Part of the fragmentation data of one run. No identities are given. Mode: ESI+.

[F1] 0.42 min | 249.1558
moz <- c(58.0660, 62.9827, 80.9486, 101.0090, 118.0868, 119.0192, 129.0038, 132.0771, 143.0193, 147.0142, 161.0302, 173.0301, 189.0247, 191.0411, 191.0772)
int <- c(2, 3, 41, 2, 100, 3, 5, 6, 5, 6, 2, 3, 7, 61, 28)

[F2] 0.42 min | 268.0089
moz <- c(117.9881, 136.0623, 146.0195, 210.0199, 210.0507)
int <- c(2, 100, 8, 11, 61)

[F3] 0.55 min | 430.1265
moz <- c(67.0550, 68.9717, 73.0291, 80.9487, 85.0292, 85.1094, 113.0238, 141.0105, 158.9979, 164.9202, 167.0270, 176.0663, 177.0473, 179.0261, 181.0067, 188.0833, 195.0579, 205.0421, 210.0505, 222.0440, 223.0526, 239.1346, 259.9269, 264.0547, 362.1335, 430.1286)
int <- c(4, 2, 3, 6, 7, 2, 3, 79, 2, 2, 2, 3, 4, 4, 2, 3, 34, 4, 7, 3, 100, 2, 2, 5, 2, 12)

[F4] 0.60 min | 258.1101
moz <- c(60.0817, 71.0738, 86.0972, 98.9850, 104.1077, 120.0814, 125.0004, 153.0286, 184.0741, 195.0395, 258.1109)
int <- c(8, 2, 18, 2, 100, 8, 25, 2, 11, 2, 32)

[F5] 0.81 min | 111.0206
moz <- c(55.0552, 56.9657, 67.0551, 77.0136, 78.9996, 83.0500, 83.0612, 88.0050, 93.0706, 97.0102, 106.0156)
int <- c(3, 3, 2, 4, 3, 3, 4, 100, 2, 49, 3)

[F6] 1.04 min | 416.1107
moz <- c(67.0551, 70.0888, 73.0292, 85.0291, 92.0334, 130.0652, 131.0347, 141.0104, 142.0782, 157.0059, 159.0299, 163.0311, 167.0262, 177.0469, 179.0259, 181.0063, 188.0839, 195.0579, 205.0423, 223.0526, 238.1092, 239.1025, 240.0797, 240.1055, 290.0929, 416.1116)
int <- c(3, 10, 4, 9, 3, 3, 2, 84, 5, 4, 3, 3, 3, 7, 4, 3, 6, 32, 8, 100, 5, 10, 7, 18, 3, 11)

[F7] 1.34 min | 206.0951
moz <- c(118.0660, 119.0691, 132.0814, 133.0848, 143.0689, 144.0766, 145.0847, 146.0604, 147.0640, 160.0957, 171.0640, 188.0717, 189.0746)
int <- c(9, 21, 2, 7, 3, 4, 15, 17, 64, 7, 6, 3, 100)

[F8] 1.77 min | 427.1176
moz <- c(53.9819, 55.0188, 63.0148, 104.0172, 133.0531, 138.0915, 148.0763, 160.1781, 163.0871, 180.0485, 197.0749, 246.2770, 251.0854, 328.8674, 427.1182)
int <- c(2, 7, 2, 7, 4, 3, 12, 2, 5, 8, 47, 3, 100, 2, 48)

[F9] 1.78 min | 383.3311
moz <- c(55.0551, 67.0552, 69.0707, 71.0863, 79.0551, 81.0708, 83.0863, 93.0707, 95.0862, 97.1018, 105.0705, 107.0498, 107.0861, 109.1018, 121.1018, 123.1177, 131.0864, 133.1016, 135.1172, 145.1018, 147.1175, 149.1328, 157.1016, 161.1324, 175.1125, 213.9884, 365.3246, 383.3305)
int <- c(7, 9, 11, 5, 6, 23, 4, 9, 19, 7, 5, 4, 5, 12, 5, 4, 6, 6, 7, 4, 7, 5, 4, 6, 4, 4, 5, 100)

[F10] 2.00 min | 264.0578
moz <- c(67.0549, 81.0706, 103.0544, 264.0583)
int <- c(7, 6, 5, 100)

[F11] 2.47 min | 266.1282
moz <- c(91.0550, 95.0500, 120.0451, 122.0608, 130.0657, 137.0952, 138.9952, 142.0783, 149.0957, 151.0872, 163.1110, 164.1183, 175.0746, 177.0471, 188.0826, 194.0741, 194.1661, 205.0422, 206.1656, 220.1815, 238.0646, 248.1764, 266.1294)
int <- c(3, 2, 2, 2, 7, 4, 2, 8, 2, 3, 17, 3, 10, 7, 6, 4, 3, 2, 6, 100, 3, 85, 59)

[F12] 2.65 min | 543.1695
moz <- c(70.0698, 91.0549, 107.0498, 132.0119, 132.0451, 134.0607, 146.0607, 151.0218, 173.0712, 183.0814, 197.0719, 200.0827, 220.0445, 260.0956, 261.1032, 266.0487, 276.1132, 277.1225, 278.1295, 287.1070, 288.1140, 300.1130, 315.1013, 316.1094, 394.1559, 422.1513, 436.1205, 543.1718)
int <- c(7, 4, 31, 3, 7, 3, 4, 26, 8, 5, 8, 32, 7, 2, 33, 18, 11, 12, 100, 8, 16, 6, 6, 4, 63, 23, 5, 95)

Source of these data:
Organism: Mus musculus
Acquired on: Q Exactive Plus
Health: influenza
Material: plasma
Method: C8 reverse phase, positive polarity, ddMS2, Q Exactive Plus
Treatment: influenza A virus infection
Extract: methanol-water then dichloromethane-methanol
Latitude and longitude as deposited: 35.19 N, 97.44 W
Data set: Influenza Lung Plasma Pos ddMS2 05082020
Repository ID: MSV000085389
